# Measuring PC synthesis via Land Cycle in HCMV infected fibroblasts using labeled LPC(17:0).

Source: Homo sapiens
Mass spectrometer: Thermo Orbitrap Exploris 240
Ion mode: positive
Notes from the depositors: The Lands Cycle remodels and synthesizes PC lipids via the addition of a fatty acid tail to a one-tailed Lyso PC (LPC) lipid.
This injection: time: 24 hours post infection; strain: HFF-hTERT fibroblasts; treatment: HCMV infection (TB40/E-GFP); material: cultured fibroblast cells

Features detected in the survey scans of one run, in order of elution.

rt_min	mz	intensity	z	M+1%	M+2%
6.73	722.590	6.4e4	-	-	-
6.74	844.508	1.8e5	-	-	-
6.74	661.527	1.2e5	-	-	-
6.74	794.589	9.5e4	-	-	-
6.74	790.595	6.9e4	-	-	-
6.74	777.563	5.9e4	-	-	-
6.76	1052.708	3.6e5	1	73	21
6.76	341.268	3.0e5	-	-	-
6.76	1074.691	2.8e5	1	62	-
6.76	823.530	1.9e5	-	-	-
6.77	572.488	6.5e5	1	45	8
6.77	682.561	4.4e5	1	38	-
6.77	754.537	4.0e5	1	47	-
6.77	612.519	2.6e5	1	32	-
6.77	513.415	1.8e5	1	36	-
6.77	552.374	1.8e5	-	-	-
6.77	799.545	1.3e5	-	-	-
6.77	520.509	1.3e5	-	-	-
6.77	721.585	1.0e5	-	-	-
6.77	648.523	8.7e4	-	-	-
6.77	341.305	7.9e4	-	-	-
6.77	801.692	7.9e4	-	-	-
6.77	751.566	7.2e4	-	-	-
6.79	875.564	6.4e5	1	43	19
6.79	851.563	6.0e5	1	51	22
6.79	895.527	3.7e5	1	49	-
6.79	919.527	2.6e5	1	73	-
6.79	557.452	1.6e5	-	-	-
6.79	1283.796	1.4e5	1	84	-
6.79	697.554	1.3e5	-	-	-
6.79	596.566	1.0e5	-	-	-
6.79	779.541	9.2e4	-	-	-
6.79	717.525	9.1e4	-	-	-
6.79	544.457	8.7e4	-	-	-
6.79	762.506	8.2e4	-	-	-
6.79	210.121	5.8e4	-	-	-
6.80	1261.814	2.4e5	1	88	40
6.80	691.575	1.8e5	-	-	-
6.80	743.541	1.7e5	-	-	-
6.80	913.578	1.1e5	-	-	-
6.80	987.515	9.9e4	-	-	-
6.80	625.236	9.1e4	-	-	-
6.80	952.683	9.1e4	-	-	-
6.80	862.533	9.0e4	-	-	-
6.80	772.644	8.3e4	-	-	-
6.81	551.371	4.6e5	-	-	-
6.81	930.605	3.9e5	1	61	-
6.81	935.560	3.2e5	1	55	-
6.81	729.570	3.0e5	1	33	-
6.81	447.347	2.2e5	-	-	-
6.81	653.550	1.2e5	-	-	-
6.81	846.524	9.5e4	-	-	-
6.81	630.478	9.1e4	-	-	-
6.81	402.208	8.7e4	-	-	-
6.81	923.500	8.4e4	-	-	-
6.81	277.180	7.4e4	-	-	-
6.81	733.548	6.3e4	-	-	-
6.83	787.526	4.4e5	1	35	-
6.83	784.508	3.5e5	1	58	22
6.83	741.531	2.2e5	-	-	-
6.83	855.513	1.8e5	1	43	-
6.83	923.560	1.5e5	1	74	-
6.83	565.519	9.6e4	-	-	-
6.83	531.271	8.9e4	-	-	-
6.83	371.265	8.4e4	-	-	-
6.83	494.411	7.6e4	-	-	-
6.84	742.537	3.5e5	-	-	-
6.84	810.534	2.6e5	-	-	-
6.84	504.405	1.6e5	1	33	-
6.84	726.058	1.5e5	-	-	-
6.84	415.295	1.5e5	-	-	-
6.84	641.550	1.3e5	-	-	-
6.84	851.501	9.9e4	-	-	-
6.84	760.487	8.3e4	-	-	-
6.84	467.221	7.5e4	-	-	-
6.85	783.515	3.5e5	-	-	-
6.85	738.506	3.1e5	1	45	-
6.85	804.552	3.0e5	1	42	-
6.85	776.579	2.6e5	1	34	-
6.85	861.530	2.6e5	-	-	-
6.85	918.605	2.1e5	1	53	-
6.85	806.491	1.4e5	1	75	-
6.85	771.549	8.3e4	-	-	-
6.85	664.514	6.5e4	-	-	-
6.85	929.518	5.7e4	-	-	-
6.87	427.173	1.0e5	-	-	-
6.87	764.534	1.0e5	-	-	-
6.87	498.400	9.4e4	-	-	-
6.88	492.477	6.5e5	1	36	-
6.88	532.470	2.7e5	-	-	-
6.88	878.655	2.6e5	1	52	-
6.88	510.488	2.5e5	-	-	-
6.88	401.399	1.6e5	-	-	-
6.88	516.426	1.5e5	-	-	-
6.88	1249.814	1.4e5	-	-	-
6.88	490.228	9.1e4	-	-	-
6.88	1271.796	8.1e4	-	-	-
6.88	838.549	7.8e4	-	-	-
6.88	833.510	6.8e4	-	-	-
6.88	288.922	6.6e4	-	-	-
